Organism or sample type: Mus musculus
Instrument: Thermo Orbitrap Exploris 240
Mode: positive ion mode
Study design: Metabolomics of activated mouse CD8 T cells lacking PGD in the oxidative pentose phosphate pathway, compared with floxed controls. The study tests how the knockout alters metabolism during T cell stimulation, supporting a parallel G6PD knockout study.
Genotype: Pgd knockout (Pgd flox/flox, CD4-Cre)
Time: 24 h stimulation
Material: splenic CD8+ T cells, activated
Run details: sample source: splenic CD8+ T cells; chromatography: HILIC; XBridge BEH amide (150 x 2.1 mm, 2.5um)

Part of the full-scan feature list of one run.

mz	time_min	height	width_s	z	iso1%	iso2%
191.164	4.28	5.5e4	105	-	-	-
148.043	4.28	4.2e4	17	-	-	-
431.181	4.28	4.1e4	18	-	-	-
813.685	4.28	3.9e4	97	-	-	-
361.366	4.28	3.5e4	43	-	-	-
344.041	4.28	3.1e4	9	-	-	-
186.058	4.28	3.0e4	30	-	-	-
496.340	4.30	2.7e5	39	1	29	-
168.123	4.30	1.6e5	17	-	-	-
227.660	4.30	7.5e4	7	-	-	-
714.029	4.30	7.4e4	94	-	-	-
122.081	4.30	7.4e4	53	-	-	-
343.006	4.30	6.9e4	35	-	-	-
126.066	4.30	6.5e4	8	-	-	-
687.216	4.30	5.5e4	23	1	40	-
227.175	4.30	4.9e4	11	-	-	-
144.102	4.30	4.8e4	14	-	-	-
189.066	4.30	4.6e4	8	-	-	-
337.142	4.30	4.4e4	46	-	-	-
729.591	4.30	4.1e4	15	1	40	-
341.008	4.30	3.9e4	34	-	-	-
290.123	4.30	3.6e4	46	-	-	-
731.607	4.30	3.6e4	19	1	51	-
266.105	4.30	3.2e4	38	-	-	-
200.243	4.32	2.0e5	35	1	14	-
173.078	4.32	1.6e5	17	-	-	-
722.016	4.32	8.7e4	54	-	-	-
257.179	4.32	8.6e4	28	-	-	-
195.129	4.32	5.0e4	25	-	-	-
162.066	4.32	4.9e4	13	-	-	-
190.144	4.32	4.5e4	42	-	-	-
200.249	4.32	4.2e4	18	-	-	-
353.116	4.34	2.7e5	30	1	20	-
297.133	4.34	2.4e5	8	1	15	-
524.371	4.34	1.6e5	38	1	28	-
296.135	4.34	9.1e4	10	-	-	-
337.126	4.34	7.6e4	8	-	-	-
360.202	4.34	6.0e4	10	-	-	-
624.236	4.34	4.5e4	65	-	-	-
208.154	4.36	6.6e4	14	-	-	-
242.284	4.38	1.7e5	37	1	18	-
522.355	4.38	7.4e4	36	-	-	-
226.122	4.38	5.8e4	53	-	-	-
124.087	4.38	4.7e4	45	-	-	-
312.362	4.38	3.8e4	44	-	-	-
364.142	4.38	3.1e4	37	-	-	-
200.232	4.40	1.6e5	11	-	-	-
720.019	4.40	1.4e5	72	-	-	-
157.083	4.40	6.6e4	32	-	-	-
128.070	4.40	3.1e4	22	-	-	-
284.331	4.42	1.0e5	44	1	20	-
284.178	4.42	9.5e4	29	-	-	-
308.185	4.42	4.8e4	118	-	-	-
724.013	4.42	3.8e4	49	-	-	-
128.107	4.42	3.0e4	41	-	-	-
183.996	4.44	7.1e4	47	-	-	-
239.142	4.44	3.7e4	11	-	-	-
327.201	4.46	1.0e5	29	1	15	-
731.999	4.46	3.2e4	67	-	-	-
181.999	4.48	7.4e4	47	-	-	-
239.140	4.48	3.7e4	38	-	-	-
153.074	4.48	3.2e4	34	-	-	-
807.637	4.48	3.1e4	25	1	55	-
733.996	4.50	3.7e4	69	-	-	-
388.254	4.54	6.6e5	16	1	16	3
152.071	4.54	4.9e5	37	-	-	-
812.672	4.54	4.4e4	56	-	-	-
182.165	4.58	4.7e5	13	1	6	-
240.180	4.58	4.4e5	14	1	7	-
183.149	4.58	3.5e5	6	1	6	-
284.207	4.58	3.1e5	13	1	10	-
167.154	4.58	2.3e5	5	-	-	-
184.181	4.58	2.2e5	23	1	7	-
159.149	4.58	1.8e5	16	-	-	-
741.098	4.58	1.2e5	19	-	-	-
743.095	4.58	1.1e5	18	-	-	-
201.159	4.58	1.1e5	14	-	-	-
739.101	4.58	1.1e5	18	-	-	-
141.138	4.58	1.1e5	11	-	-	-
156.149	4.58	9.4e4	19	-	-	-
328.233	4.58	9.3e4	11	-	-	-
158.117	4.58	8.4e4	19	-	-	-
196.154	4.58	7.7e4	21	-	-	-
125.107	4.58	7.0e4	19	-	-	-
212.212	4.58	6.6e4	11	-	-	-
737.104	4.58	6.5e4	16	-	-	-
745.092	4.58	6.0e4	16	-	-	-
223.191	4.58	5.4e4	9	-	-	-
134.117	4.58	5.2e4	49	-	-	-
196.180	4.58	4.7e4	14	-	-	-
127.123	4.58	4.7e4	14	-	-	-
143.154	4.58	4.6e4	9	-	-	-
251.223	4.58	4.3e4	13	-	-	-
238.227	4.58	3.9e4	11	-	-	-
153.138	4.58	3.4e4	15	-	-	-
144.138	4.58	3.3e4	18	-	-	-
160.133	4.58	3.2e4	24	-	-	-
769.129	4.58	3.1e4	10	-	-	-
143.118	4.58	3.1e4	20	-	-	-
203.183	4.62	5.2e5	9	-	-	-
432.280	4.65	3.8e5	17	1	18	3
250.093	4.65	5.3e4	19	-	-	-
811.668	4.67	7.8e4	62	-	-	-
735.994	4.67	3.0e4	96	-	-	-
202.173	4.76	4.3e4	16	-	-	-
476.306	4.78	2.0e5	20	1	22	-
211.107	4.83	1.7e5	27	-	-	-
267.145	4.85	1.9e5	75	1	12	-
202.186	4.85	4.5e4	10	-	-	-
202.174	4.85	3.7e4	22	-	-	-
127.050	4.90	6.2e4	25	-	-	-
188.128	4.92	3.2e5	45	-	-	-
520.332	4.92	1.2e5	20	1	24	-
243.097	4.99	3.1e4	31	-	-	-
144.982	5.02	4.5e5	82	-	-	-
564.359	5.09	6.8e4	21	1	23	-
152.071	5.26	4.0e5	6	-	-	-
608.385	5.28	3.7e4	21	1	30	-
711.053	5.32	5.8e4	42	-	-	-
143.154	5.32	3.1e4	5	-	-	-
170.076	5.35	3.2e4	15	-	-	-
170.086	5.41	3.7e4	21	-	-	-
715.047	5.56	8.2e4	40	-	-	-
170.087	5.56	4.0e4	13	-	-	-
171.085	5.61	4.5e5	63	-	-	-
170.077	5.63	5.0e4	37	-	-	-
701.560	5.65	1.1e5	32	1	44	-
705.582	5.65	5.5e4	34	1	21	-
121.072	5.65	3.0e4	28	-	-	-
125.107	5.69	5.2e4	37	-	-	-
134.060	5.69	3.1e4	58	-	-	-
703.576	5.72	5.2e5	37	1	44	-
717.044	5.72	5.8e4	20	-	-	-
709.058	5.72	4.7e4	27	-	-	-
251.077	5.74	8.8e4	46	1	11	-
137.046	5.74	4.6e4	44	-	-	-
170.076	5.82	4.5e4	41	-	-	-
343.295	5.84	3.6e4	24	1	21	-
179.041	5.86	6.1e5	32	-	-	-
177.044	5.86	6.0e5	31	-	-	-
153.074	5.88	4.6e4	54	-	-	-
711.038	5.90	5.2e4	18	-	-	-
227.658	5.97	3.0e4	30	-	-	-
208.154	5.99	7.0e4	40	-	-	-
675.545	5.99	3.1e4	31	1	44	-
170.077	6.03	4.1e4	16	-	-	-
181.108	6.20	3.6e4	39	-	-	-
136.112	6.24	5.2e5	100	-	-	-
139.098	6.24	3.8e4	38	-	-	-
130.159	6.26	6.5e5	45	-	-	-
711.111	6.34	3.8e4	47	-	-	-
181.038	6.40	3.1e5	45	-	-	-
202.078	6.46	6.2e5	93	-	-	-
136.112	6.46	5.2e5	10	-	-	-
144.982	6.52	2.9e5	20	-	-	-
130.159	6.54	6.4e5	5	-	-	-
123.100	6.54	2.0e5	148	-	-	-
136.112	6.58	5.3e5	15	-	-	-
709.057	6.66	6.6e4	26	-	-	-
711.038	6.72	8.7e4	39	-	-	-
175.086	6.72	6.6e4	19	-	-	-
186.185	6.72	6.0e4	17	-	-	-
289.100	6.72	3.1e4	9	1	32	-
225.034	6.74	5.6e4	17	-	-	-
768.554	6.74	3.8e4	6	1	40	-
123.092	6.76	1.0e5	32	-	-	-
782.570	6.76	6.8e4	6	1	48	-
810.602	6.76	5.8e4	7	1	54	-
808.585	6.76	4.4e4	7	1	40	-
260.071	6.76	4.1e4	19	-	-	-
758.570	6.78	3.4e4	6	1	38	-
760.586	6.80	9.1e4	6	1	51	-
224.095	6.80	7.8e4	11	-	-	-
170.154	6.80	5.1e4	20	-	-	-
734.571	6.80	4.4e4	6	-	-	-
732.555	6.80	3.4e4	5	-	-	-
189.058	6.82	5.1e5	14	1	5	-
218.092	6.82	1.3e5	9	-	-	-
165.021	6.82	9.2e4	11	-	-	-
904.591	6.82	6.7e4	4	-	-	-
191.073	6.82	6.1e4	14	-	-	-
840.575	6.82	3.0e4	9	-	-	-
309.126	6.83	6.1e4	5	-	-	-
836.545	6.83	5.5e4	9	1	52	-
812.545	6.83	4.4e4	9	1	50	-
813.686	6.83	3.8e4	4	1	55	-
838.559	6.83	3.7e4	8	-	-	-
450.322	6.85	5.8e5	3	1	24	-
482.324	6.85	5.6e5	4	1	22	-
307.111	6.85	4.9e5	4	1	12	-
510.356	6.85	3.9e5	4	-	-	-
544.340	6.85	2.8e5	4	1	28	-
162.058	6.85	2.7e5	8	-	-	-
343.295	6.85	2.6e5	3	-	-	-
467.348	6.85	1.7e5	3	-	-	-
686.232	6.85	1.6e5	5	1	35	-
480.345	6.85	1.5e5	5	1	26	-
502.293	6.85	1.5e5	5	-	-	-
546.356	6.85	1.3e5	3	-	-	-
550.387	6.85	1.3e5	4	-	-	-
480.309	6.85	1.3e5	4	-	-	-
533.326	6.85	1.2e5	3	-	-	-
438.298	6.85	1.1e5	4	-	-	-
570.356	6.85	1.1e5	4	-	-	-
572.372	6.85	1.0e5	4	-	-	-
202.216	6.85	9.7e4	4	-	-	-
703.576	6.85	9.1e4	5	1	49	-
244.190	6.85	7.6e4	5	-	-	-
301.285	6.85	7.6e4	4	-	-	-
538.164	6.85	7.1e4	5	-	-	-
226.180	6.85	6.5e4	4	-	-	-
466.329	6.85	5.1e4	5	-	-	-
254.222	6.85	4.3e4	9	-	-	-
977.324	6.85	4.1e4	4	-	-	-
790.560	6.85	3.7e4	8	1	52	-
162.066	6.85	3.7e4	4	-	-	-
296.170	6.85	3.3e4	3	-	-	-
484.186	6.85	3.2e4	4	-	-	-
211.107	6.85	3.1e4	4	-	-	-
145.032	6.85	3.1e4	6	-	-	-
312.362	6.87	4.6e5	4	1	20	-
454.293	6.87	3.7e5	4	1	23	-
284.331	6.87	3.3e5	4	-	-	-
180.065	6.87	2.9e5	5	-	-	-
494.325	6.87	2.4e5	4	-	-	-
393.240	6.87	1.9e5	5	1	22	-
482.360	6.87	1.7e5	4	-	-	-
468.308	6.87	1.7e5	4	-	-	-
437.266	6.87	1.5e5	5	1	24	-
428.277	6.87	1.4e5	5	-	-	-
510.136	6.87	1.4e5	5	1	24	-
352.132	6.87	1.1e5	4	-	-	-
476.277	6.87	9.8e4	4	-	-	-
508.376	6.87	8.9e4	4	-	-	-
419.256	6.87	7.5e4	5	-	-	-
200.237	6.87	7.2e4	5	-	-	-
459.250	6.87	6.9e4	4	-	-	-
713.100	6.87	5.2e4	5	-	-	-
452.277	6.87	5.2e4	4	-	-	-
715.096	6.87	4.8e4	6	-	-	-
435.251	6.87	4.7e4	5	-	-	-
426.261	6.87	4.4e4	5	-	-	-
500.277	6.87	4.4e4	5	-	-	-
190.050	6.87	4.3e4	5	-	-	-
346.131	6.87	3.8e4	7	-	-	-
456.308	6.87	3.8e4	4	-	-	-
478.293	6.87	3.7e4	4	-	-	-
409.235	6.87	3.6e4	5	-	-	-
717.018	6.87	3.3e4	5	-	-	-
421.271	6.87	3.3e4	5	-	-	-
391.224	6.87	3.3e4	4	-	-	-
709.032	6.87	3.2e4	11	-	-	-
133.086	6.89	4.4e5	16	-	-	-
186.221	6.89	2.7e5	6	1	10	-
124.040	6.89	2.1e5	17	-	-	-
212.149	6.89	1.4e5	18	-	-	-
202.086	6.89	1.1e5	5	-	-	-
363.553	6.89	7.0e4	30	-	-	-
196.067	6.89	6.4e4	15	-	-	-
472.555	6.89	5.2e4	16	-	-	-
253.227	6.89	4.8e4	27	-	-	-
495.063	6.89	4.6e4	34	-	-	-
473.553	6.89	4.4e4	13	-	-	-
471.556	6.89	4.1e4	20	-	-	-
198.148	6.89	4.0e4	22	-	-	-
364.142	6.89	3.3e4	11	-	-	-
660.062	6.89	3.3e4	15	-	-	-
305.157	6.90	4.9e5	8	1	11	-
237.196	6.90	4.6e5	6	1	11	-
339.048	6.90	2.9e5	44	-	-	-
432.280	6.90	2.7e5	7	1	16	-
327.201	6.90	2.5e5	7	1	16	-
143.064	6.90	1.8e5	16	-	-	-
497.059	6.90	1.6e5	22	-	-	-
337.052	6.90	1.4e5	35	-	-	-
476.307	6.90	1.3e5	7	1	19	-
364.552	6.90	1.2e5	30	-	-	-
126.037	6.90	1.2e5	17	-	-	-
349.183	6.90	1.2e5	8	1	18	-
341.045	6.90	1.1e5	24	-	-	-
310.550	6.90	9.2e4	17	-	-	-
449.192	6.90	6.7e4	6	-	-	-
130.156	6.90	6.5e4	5	-	-	-
564.359	6.90	4.4e4	7	-	-	-
178.040	6.90	3.9e4	19	-	-	-
314.544	6.90	3.8e4	19	-	-	-
722.052	6.90	3.8e4	23	-	-	-
714.993	6.90	3.6e4	14	-	-	-
712.989	6.90	3.3e4	16	-	-	-
272.222	6.90	3.0e4	12	-	-	-
131.162	6.92	6.5e5	9	-	-	-
151.096	6.92	6.1e5	31	1	6	-
287.044	6.92	5.3e5	16	-	-	-
141.067	6.92	2.9e5	19	-	-	-
393.050	6.92	2.8e5	21	-	-	-
870.080	6.92	1.9e5	41	-	-	-
311.548	6.92	1.5e5	17	-	-	-
313.545	6.92	9.3e4	15	-	-	-
607.059	6.92	9.3e4	27	-	-	-
367.547	6.92	7.3e4	36	-	-	-
872.576	6.92	7.2e4	50	-	-	-
182.190	6.92	7.0e4	11	-	-	-
520.332	6.92	6.4e4	5	-	-	-
609.056	6.92	5.5e4	26	-	-	-
168.123	6.92	4.6e4	55	-	-	-
658.067	6.92	3.9e4	13	-	-	-
870.579	6.92	3.5e4	24	-	-	-
715.021	6.92	3.3e4	11	-	-	-
325.121	6.92	3.1e4	9	-	-	-
873.076	6.94	6.3e5	38	-	-	-
874.074	6.94	6.3e5	32	1	82	67
342.044	6.94	5.7e5	15	-	-	-
872.077	6.94	5.5e5	30	-	-	-
283.050	6.94	4.8e5	14	-	-	-
871.079	6.94	3.8e5	32	-	-	-
550.063	6.94	3.7e5	26	-	-	-
148.043	6.94	2.6e5	9	-	-	-
444.057	6.94	2.3e5	19	-	-	-
289.041	6.94	1.6e5	15	-	-	-
715.031	6.94	1.5e5	13	-	-	-
230.047	6.94	1.4e5	16	-	-	-
344.041	6.94	1.2e5	14	-	-	-
395.047	6.94	1.1e5	17	-	-	-
234.041	6.94	1.0e5	16	-	-	-
874.573	6.94	9.0e4	45	1	83	-
711.570	6.94	8.8e4	27	-	-	-
873.575	6.94	8.8e4	43	-	-	-
552.559	6.94	8.6e4	15	-	-	-
389.056	6.94	7.8e4	17	-	-	-
194.070	6.94	7.0e4	15	-	-	-
227.660	6.94	5.5e4	9	-	-	-
130.163	6.94	4.9e4	7	-	-	-
710.571	6.94	4.8e4	36	-	-	-
546.210	6.94	3.7e4	15	-	-	-
555.056	6.96	5.5e5	20	1	53	19
391.053	6.96	2.5e5	20	-	-	-
232.044	6.96	2.0e5	16	-	-	-
499.056	6.96	2.0e5	36	-	-	-
365.550	6.96	1.6e5	47	-	-	-
312.547	6.96	1.4e5	19	-	-	-
712.568	6.96	1.3e5	28	-	-	-
714.565	6.96	1.2e5	32	1	73	50
366.549	6.96	1.2e5	33	-	-	-
392.051	6.96	1.2e5	32	-	-	-
183.034	6.96	9.6e4	16	-	-	-
869.082	6.96	8.8e4	41	-	-	-
553.558	6.96	8.0e4	24	-	-	-
442.059	6.96	6.6e4	16	-	-	-
503.051	6.96	6.6e4	30	-	-	-
715.105	6.96	6.4e4	36	-	-	-
554.556	6.96	6.2e4	17	-	-	-
450.048	6.96	5.6e4	21	-	-	-
551.560	6.96	5.6e4	16	-	-	-
871.578	6.96	5.5e4	37	-	-	-
819.074	6.96	5.0e4	19	-	-	-
603.065	6.96	4.7e4	23	-	-	-
555.554	6.96	4.3e4	16	1	56	-
196.064	6.96	4.2e4	11	-	-	-
180.037	6.96	4.0e4	16	-	-	-
397.044	6.96	3.6e4	13	-	-	-
422.548	6.96	3.3e4	17	-	-	-
446.054	6.97	2.9e5	19	1	33	58
418.553	6.97	2.0e5	19	-	-	-
723.052	6.97	1.5e5	39	-	-	-
501.053	6.97	1.4e5	27	-	-	-
713.566	6.97	1.3e5	30	-	-	-
420.550	6.97	1.3e5	25	-	-	-
417.555	6.97	1.2e5	26	-	-	-
445.055	6.97	1.1e5	23	-	-	-
549.065	6.97	1.0e5	20	-	-	-
605.062	6.97	9.4e4	26	1	62	-
227.657	6.97	5.3e4	13	-	-	-
416.556	6.97	5.2e4	27	-	-	-
390.055	6.97	4.1e4	38	-	-	-
368.545	6.97	3.8e4	22	-	-	-
604.063	6.97	3.6e4	20	-	-	-
713.120	6.97	3.5e4	12	-	-	-
710.994	6.97	3.3e4	10	-	-	-
443.058	6.97	3.2e4	22	-	-	-
419.552	6.99	1.6e5	26	-	-	-
545.207	6.99	1.5e5	13	-	-	-
150.112	6.99	1.1e5	9	-	-	-
708.075	6.99	8.9e4	39	-	-	-
421.549	6.99	6.2e4	19	-	-	-
394.049	6.99	6.2e4	32	-	-	-
124.087	6.99	5.5e4	18	-	-	-
608.058	6.99	4.1e4	22	-	-	-
713.026	7.01	9.5e4	11	-	-	-
687.216	7.01	7.3e4	21	1	37	-
821.069	7.01	4.7e4	22	-	-	-
302.196	7.03	9.4e4	13	1	14	-
130.050	7.03	4.0e4	17	-	-	-
343.005	7.03	3.5e4	21	-	-	-
154.017	7.05	6.4e4	13	-	-	-
482.141	7.07	4.5e4	14	-	-	-
140.143	7.07	3.5e4	9	-	-	-
171.043	7.09	1.2e5	14	-	-	-
354.120	7.11	1.1e5	21	-	-	-
510.169	7.11	3.2e4	18	1	28	-
136.047	7.14	3.5e4	5	-	-	-
